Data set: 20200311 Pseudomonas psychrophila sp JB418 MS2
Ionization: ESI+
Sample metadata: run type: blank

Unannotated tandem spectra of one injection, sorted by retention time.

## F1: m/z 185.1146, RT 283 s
dominant: 84.9598 | intermediate: 56.9422	60.9855	67.9345	69.9399	70.9603	72.9359	74.9232	74.9510	85.0271	85.9707	86.9468	89.9409	91.0544	96.0799	97.9693	98.9760	101.9528	109.0669	114.9572	115.9654	116.9839	117.9348	119.9652	122.9532	132.9580	132.9767	140.0479	142.9623	148.9623	155.9749	156.9598	157.9627	158.9708	162.9099 | minor: 95.0853

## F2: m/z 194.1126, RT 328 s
dominant: 107.0498	135.0432 | intermediate: 62.9830	67.9348	72.9372	74.9317	80.9926	83.9290	84.9389	84.9585	86.9491	87.0270	96.9359	97.9907	98.9796	101.9474	102.0644	102.9462	103.9465	107.0874	108.0585	113.9878	114.9640	115.0050	115.0528	117.0033	121.0326	128.9848	140.9518	143.0426	145.0116	148.0773	156.8882	160.9209	178.0668	182.9030

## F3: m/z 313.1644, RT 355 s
dominant: 253.1244	274.0227	313.1598 | intermediate: 96.0517	107.0837	121.0677	128.0645	134.9998	160.0439	168.1139	179.0894	192.0392	199.9929	201.9844	207.9465	215.0037	218.0307	222.0622	223.0599	224.9170	224.9952	228.9995	232.9209	236.0415	246.0773	252.2433	253.0142	253.0674	255.0876	257.1070	260.0300	265.0831	275.2113	295.0823	311.1430	311.1781

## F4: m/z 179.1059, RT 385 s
dominant: 72.9365	97.9692	98.9756	107.0503	135.0805	140.9577 | intermediate: 68.9434	71.9507	81.0690	84.9602	85.9621	107.0885	109.9613	111.9662	114.9898	119.0459	121.0080	123.0468	124.9589	128.9267	129.9937	131.0035	131.9304	132.0042	136.0827	136.9457	141.9343	141.9606	143.0405	151.0133	157.0362	158.0139	158.0955	159.9659	163.1504	179.1084

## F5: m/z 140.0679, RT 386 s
dominant: 67.9348	98.9754 | intermediate: 55.9338	56.9436	63.9287	67.0318	67.0521	68.0168	70.9574	71.9380	71.9533	72.9378	76.9250	78.9845	80.9513	80.9803	81.9769	83.9287	84.9371	84.9606	97.9395	100.9265	100.9429	101.9480	114.9367	116.9315	116.9838	118.9436 | minor: 80.8914

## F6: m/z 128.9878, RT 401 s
dominant: 72.9365	84.9593	86.0974	90.9033	98.9754 | intermediate: 56.9652	60.9859	67.9362	68.9410	70.0678	71.9511	74.9537	79.0503	80.0104	82.9787	84.9384	87.0040	88.0127	88.9671	88.9816	89.1136	89.9060	90.9871	91.0523	93.0199	96.0327	98.9332	100.9583	105.9449	106.9914	112.9904	115.0067	116.9735	118.9834	126.0686	127.0728

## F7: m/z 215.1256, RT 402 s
dominant: 84.9594	113.9856	213.1439	215.1248 | intermediate: 56.9641	69.0698	95.0902	99.0418	101.9499	102.0847	105.0455	112.9840	117.0669	131.0141	131.9953	132.9672	135.9261	137.9905	140.9654	142.9539	155.0718	158.9697	163.1283	165.0037	165.9204	166.9553	173.0479	173.9854	174.0574	174.9476	179.0664	180.1438	184.0931	184.1564	192.0198	209.0419

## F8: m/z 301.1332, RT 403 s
dominant: 74.0607	80.9488	99.9934	113.9895	141.0088	149.0103	162.0076	170.0756	179.0027	188.9197	195.0300	209.0267	209.1942	209.9795	219.9448	220.9656	221.9102	223.1071	240.2308	241.9398	243.1965	244.0951	246.9194	248.9430	257.9877	258.0464	259.8939	260.9163	262.9062	264.9615	266.9407	279.1234	280.9112	288.1777	299.1608	301.1343

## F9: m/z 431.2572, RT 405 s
dominant: 431.2603 | intermediate: 97.0285	146.1184	157.0849	159.0267	162.0174	177.0514	221.1156	227.0405	237.1115	259.0000	266.8882	278.9121	283.0460	289.1771	293.1047	293.2112	297.1349	298.8882	308.8748	337.0394	338.9760	343.9359	360.4263	360.8925	362.8690	371.8946	372.9849	373.1956	374.4184	379.9531	382.1867	388.2058	391.9828	392.0144	429.6617

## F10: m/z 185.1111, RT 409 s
dominant: 84.9594	97.9681 | intermediate: 55.9357	59.9379	67.0523	70.9604	71.9291	72.9369	84.9390	86.9554	95.0867	96.9401	98.9619	98.9749	101.9512	113.9635	114.9568	116.9711	119.9747	122.9598	130.1597	137.9645	141.9578	142.9998	162.0095 | minor: 70.0653	81.0691	87.0446	100.0326	105.0277	107.0838	110.0702	125.9885	128.1458	132.0532	156.0181

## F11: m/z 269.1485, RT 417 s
dominant: 73.0198	93.0711	104.0682	109.1017	117.9978	127.1120	135.0777	141.0918	142.9466	145.0503	149.0106	152.1346	152.8872	156.9639	157.0851	169.0242	173.0481	174.9231	176.1478	176.9960	179.0172	187.9022	190.9422	192.9842	193.0351	197.9493	214.0511	216.9059	219.9023	220.0300	227.0650	229.9802	230.0522	235.9388	267.1929	269.1472

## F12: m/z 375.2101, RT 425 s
dominant: 355.2068	373.2203	375.2113 | intermediate: 80.9482	90.9765	120.0803	140.0680	155.0660	201.1107	215.1433	229.1171	236.1345	243.0220	246.9352	248.1004	250.9019	262.1136	264.8961	266.9121	271.9486	275.0134	276.0006	288.1554	292.8747	313.3824	315.1437	316.9726	319.1565	326.0257	339.1902	339.2845	339.9390	348.6693	366.0403	372.2414	373.1815

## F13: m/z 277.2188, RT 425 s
dominant: 219.1342	274.2740	275.2774 | intermediate: 81.0682	87.0419	101.9494	109.1021	113.9859	123.0410	123.1190	146.9982	149.0258	167.0359	170.9714	171.0673	178.8926	179.1435	192.9438	194.1068	196.0332	196.8587	198.9972	202.9604	207.0299	213.0781	216.9354	225.0534	225.9101	227.0083	230.1363	232.0695	232.9293	236.0519	238.0829	263.2361	275.1188

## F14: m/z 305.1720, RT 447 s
dominant: 302.3054	305.1719 | minor: 80.9489	90.9763	107.0719	110.0717	127.0580	135.0005	147.0843	148.9466	167.1429	189.0226	194.1576	195.9509	204.8922	210.8731	210.9791	215.1373	221.9557	222.0913	222.9052	227.0652	229.9263	233.0298	247.1311	248.0988	256.8671	262.0637	265.0829	272.8831	275.9399	284.9516	289.0873	302.2616	303.1263	303.3259

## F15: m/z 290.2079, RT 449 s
dominant: 76.0382	179.1418	237.9940	288.1606	290.2080 | intermediate: 117.0104	125.0969	139.9912	141.0524	147.1171	156.9700	157.0882	161.0916	163.0441	170.0253	181.0803	189.0204	201.1010	206.9423	210.0009	210.8818	214.0721	215.1253	218.9495	229.9700	233.1082	237.9540	244.1245	245.1761	245.8356	247.2025	248.0361	257.9384	261.9300	263.9162	277.2076

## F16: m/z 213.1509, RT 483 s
dominant: 70.0636	74.9306	84.9603	95.0846	100.9899	101.9523	104.0084	105.0338	113.9510	122.0547	128.9630	130.9780	131.9315	133.9319	133.9679	134.0326	137.0596	141.9914	143.9956	146.9948	150.9824	152.9383	156.8922	157.0897	157.9512	161.9519	162.9998	163.1140	167.9816	169.0540	173.0107	175.0981	177.1107	189.9848	191.0247	192.9571

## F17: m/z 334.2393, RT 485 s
dominant: 119.0851	332.2169	332.3321	334.2375 | intermediate: 84.9591	98.9844	101.0583	120.0898	129.0607	140.0744	189.0408	191.0681	192.9401	195.0879	212.2384	214.2551	219.0613	226.9089	231.1860	234.9472	242.1034	243.1543	261.0830	263.0434	263.2007	273.0694	274.9123	279.2032	289.1694	293.8746	294.1192	295.8904	297.2386	323.9243	331.2102	331.3382

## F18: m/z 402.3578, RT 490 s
dominant: 334.2383	358.2622	402.3618 | intermediate: 111.0799	135.0061	162.0439	163.0141	175.0331	196.8405	207.9043	264.9586	270.0788	276.7617	280.0409	283.2652	283.9316	287.8933	295.8442	301.8547	303.1496	309.0043	310.9106	316.7614	321.0341	321.8611	323.3881	326.1273	334.0775	346.8703	349.0038	354.9886	363.0629	378.3260	382.9749	388.2242	400.3734

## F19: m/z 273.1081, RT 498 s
dominant: 76.0414	80.9432	83.0842	84.9610	87.0448	88.0493	106.0866	111.1150	129.9845	135.0028	140.0029	143.0036	143.0844	154.9640	178.0097	179.1604	180.1199	192.1833	202.0407	207.0982	214.9172	215.9337	223.0618	226.9902	230.1387	230.9020	231.8993	237.2174	248.0794	254.2707	256.2643	257.2678	270.3157	271.1546	271.1871	273.1046

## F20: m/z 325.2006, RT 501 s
dominant: 325.1994 | intermediate: 62.9801	72.0811	81.0692	88.0487	98.9845	109.1084	111.1167	113.1234	117.0035	120.9979	129.9873	135.0046	157.0156	167.0665	170.9840	176.8939	185.1136	194.0507	211.0905	226.9619	227.0916	230.0140	242.9284	246.8860	252.9780	259.0920	263.1977	282.1112	287.0006	289.2093	299.0767	304.2202	323.1194	323.1456	323.1784

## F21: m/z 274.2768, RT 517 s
dominant: 274.2732 | intermediate: 55.9600	84.9585	87.0445	88.0751	96.9716	97.1001	99.9868	144.9953	156.8897	160.9192	173.0103	184.8866	185.0463	189.0823	200.8616	202.9921	209.9779	212.0305	216.0545	230.1382	263.9412	271.3161 | minor: 128.9868	134.0706	148.9835	160.9493	171.1333	174.9398	184.1303	188.8980	190.0128	206.1308	231.9191	240.8986	272.1898

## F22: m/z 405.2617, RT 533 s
dominant: 405.2602 | intermediate: 184.0716	264.2669 | minor: 82.9461	84.9592	85.9989	133.0023	135.0026	135.1171	155.0669	161.9811	164.9601	184.8881	187.0245	196.0468	204.8889	205.8886	215.0565	222.0529	234.9800	236.8312	263.7834	282.8658	292.9601	293.1502	302.2007	304.2401	311.0432	313.3333	317.1943	331.2041	339.1845	344.1777	359.0532	373.1213	403.2714

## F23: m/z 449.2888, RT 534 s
dominant: 80.9460	99.9863	185.1115	195.9373	217.0787	244.0901	265.2128	289.1585	290.2138	306.9407	314.8455	314.9790	317.2102	320.2487	335.2124	357.8416	366.7712	366.8607	368.8350	380.2051	387.8699	391.2018	394.9221	400.0253	402.9491	405.4729	421.9351	425.4021	439.2290	443.2775	446.3545	447.1788	447.2166	447.2921	447.3164	449.2896

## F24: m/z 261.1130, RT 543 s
dominant: 69.0701	80.9490	81.0692	84.0544	86.0952	95.0855	98.0605	100.9919	109.0736	117.9782	123.0785	125.0855	127.0374	128.9886	132.9845	134.0680	135.0028	142.9982	143.0578	143.9972	146.0146	158.9690	163.0075	163.1138	165.0057	165.9653	166.0930	178.9870	181.9139	183.1727	187.9851	214.8821	231.8998	258.2797	259.1146	259.1494

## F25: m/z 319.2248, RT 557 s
dominant: 79.0556	89.0562	90.9843	124.0870	129.9909	131.9209	138.1260	140.0673	145.9927	151.0988	162.9959	170.0112	170.0357	173.0482	186.9302	203.1300	223.0072	228.2317	237.2214	238.0755	244.0474	250.2212	251.1982	252.9473	253.1054	257.8982	264.0899	275.0660	276.9521	302.2454	316.1371	316.1629	316.1959	316.2236	317.1990	317.3078

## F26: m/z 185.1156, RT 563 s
dominant: 74.9378	84.9595	114.9550	116.9700	126.9663	128.9633 | intermediate: 57.9349	58.9412	59.9299	66.9855	71.9337	74.9651	79.9360	83.0589	85.9397	88.9505	93.0449	96.9393	97.0674	98.9615	100.9589	101.9506	105.0402	106.9022	117.0461	117.9583	117.9814	118.9416	118.9676	127.9669	130.9499	132.9457	137.9719	138.9555	147.9325	163.0385

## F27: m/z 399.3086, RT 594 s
dominant: 399.3090 | intermediate: 68.9960	81.0710	85.9979	86.0969	90.9768	95.0802	101.0954	107.0859	109.0983	124.0873	129.9902	130.0978	135.0506	150.9704	152.0685	166.0621	173.0144	179.9875	184.0746	184.8873	185.0774	203.0538	209.0053	213.0417	223.1286	226.9356	230.9359	269.1443	269.8511	278.7847	298.1885	302.9246	326.1922	331.9594	368.3908

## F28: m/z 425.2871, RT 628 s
dominant: 425.2872 | intermediate: 167.1053	184.0266	301.1396	315.1207 | minor: 85.9979	90.9774	103.0384	103.0787	127.1117	129.9899	135.1152	157.9921	168.1071	170.0107	171.0129	174.0213	181.0266	184.8863	185.0056	185.1158	186.0206	189.0163	195.0655	201.0405	203.0197	209.0829	213.0300	242.8466	252.8739	256.2647	258.1237	272.0954	307.1566	406.2723	423.2011

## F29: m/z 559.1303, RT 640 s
dominant: 559.1283 | minor: 73.0457	74.0500	129.9878	133.0819	184.8868	200.9477	207.0325	209.0283	223.0634	224.0647	225.0577	226.9512	265.2467	266.9930	267.9977	268.9920	281.0500	283.0515	284.0497	285.0083	286.0096	299.0587	299.0814	301.0645	355.0674	356.0692	357.0648	358.0676	557.3712	557.4692

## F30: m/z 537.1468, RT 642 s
dominant: 89.0585	90.9770	129.9873	133.0837	184.8902	200.9514	256.2614	535.3163 | intermediate: 69.0666	83.0561	93.0692	132.9876	143.1086	166.9968	174.1070	197.9730	200.0357	203.0053	223.0643	226.1193	243.1259	244.9881	281.0847	283.2870	287.8766	297.9411	313.2796	334.8133	377.2419	385.7770	413.3728	479.1255	480.3220	494.2110	534.4989	535.4856

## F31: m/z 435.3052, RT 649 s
dominant: 435.3078 | intermediate: 129.9878	135.0035	265.9597	320.8646	433.3270 | minor: 87.0018	101.0946	137.0447	158.9607	190.9116	197.1178	197.9756	198.0419	203.0675	208.8915	215.1791	226.9498	232.0889	242.8446	245.2377	250.1752	262.0969	284.8087	340.1927	349.8424	371.1597	373.0007	378.0040	432.2729	432.2993	432.3275	432.3609	433.1723	433.2806	433.3950

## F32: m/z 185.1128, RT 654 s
dominant: 116.9716	126.9670 | intermediate: 57.9342	58.9411	59.9303	60.9368	74.9364	77.9408	80.9471	84.0425	84.9472	87.9348	98.9605	100.9544	102.9320	106.9029	112.9595	114.9558	115.9609	117.9612	118.9664	127.9731	128.9619	129.9686	130.1652	130.9505	132.9456	148.9638	156.0790	158.9574 | minor: 57.9490	58.0647	70.0642	73.9296	75.9263	115.0551

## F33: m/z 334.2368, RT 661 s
dominant: 129.9877	332.2165	332.3300	334.2346 | intermediate: 90.9769	119.0875	197.9753	240.2672	265.9617	331.2112	332.2513 | minor: 80.9498	82.9443	85.9974	89.0575	91.0549	110.0352	130.9915	149.0968	151.0996	158.9639	167.0665	212.2367	221.9702	228.0444	231.9745	235.2114	251.0867	260.1096	266.0441	277.1449	320.2658	332.1597	332.3916

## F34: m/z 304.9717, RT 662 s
dominant: 129.9869	302.3058 | intermediate: 80.9470	82.9447	90.9771	95.0824	109.1051	120.9871	130.9925	132.9875	135.0023	137.0558	138.9083	151.9678	171.0667	182.8931	184.1934	186.8537	212.2374	216.8979	217.0483	220.1340	232.0957	235.1847	241.0648	242.9446	262.1844	279.9496	302.1675	302.2050	302.2451	303.1430	303.1843	303.2441	303.2643	303.3084

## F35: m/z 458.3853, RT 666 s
dominant: 127.1118	337.2353	351.2149 | intermediate: 90.9762	109.1022	129.9865	157.1208	158.9655	185.1153	203.1295	225.1052	320.2555	455.3332 | minor: 69.0685	80.9465	81.0710	85.0652	128.1212	132.9851	139.1109	203.1813	455.2957

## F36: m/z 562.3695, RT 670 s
dominant: 562.3657 | intermediate: 90.9777	103.0400	105.0714	126.0615	129.9907	135.0762	158.9638	197.9744	218.9197	226.9500	250.1678	255.9329	261.1246	262.1768	265.9644	266.9851	288.1684	291.0023	331.2092	334.2365	382.2226	423.8703	495.8469	503.4030	522.0723	559.1216	559.3035	559.3400	559.3884	559.4119	559.4835	559.5260	559.8480	560.3644	560.4255

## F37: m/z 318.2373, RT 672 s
dominant: 318.2407 | intermediate: 316.2258 | minor: 80.9479	82.9459	101.0592	129.9873	135.0038	139.1250	184.8850	185.1169	185.8920	189.9191	194.1353	209.0746	232.0915	250.1769	252.8717	315.1169	315.1793	315.2140	316.1184	316.1831

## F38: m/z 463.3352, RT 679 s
dominant: 463.3392 | intermediate: 351.2142 | minor: 90.9767	129.9872	239.0898	307.2245	337.2345	338.2379	352.2182	353.2260

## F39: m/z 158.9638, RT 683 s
dominant: 90.9764 | intermediate: 58.0664	62.9808	71.0903	72.9579	84.0850	94.0690	102.0929	105.0696	106.9830	111.0145	112.9663	114.9559	114.9913	115.9646	115.9773	123.0786	126.9675	127.9554	132.9544	133.9739	134.0995	135.9711	136.0842	142.9511	143.0592	143.9592	145.0793	150.9526	157.0891 | minor: 86.8914	93.0615	120.0670

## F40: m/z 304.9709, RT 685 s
dominant: 129.9878	302.3052 | intermediate: 62.9819	80.9476	85.9982	90.9778	91.0546	132.9863	135.0038	275.0745	303.1425	303.1767	303.2031	303.3154 | minor: 94.0658	139.0478	147.9983	164.0679	170.0293	172.9119	193.0775	196.9812	201.0738	205.1565	208.1285	218.0849	237.9843	239.9906	241.0670	246.9090	262.1767	266.1145	280.2691	302.1375	302.2013	303.2340
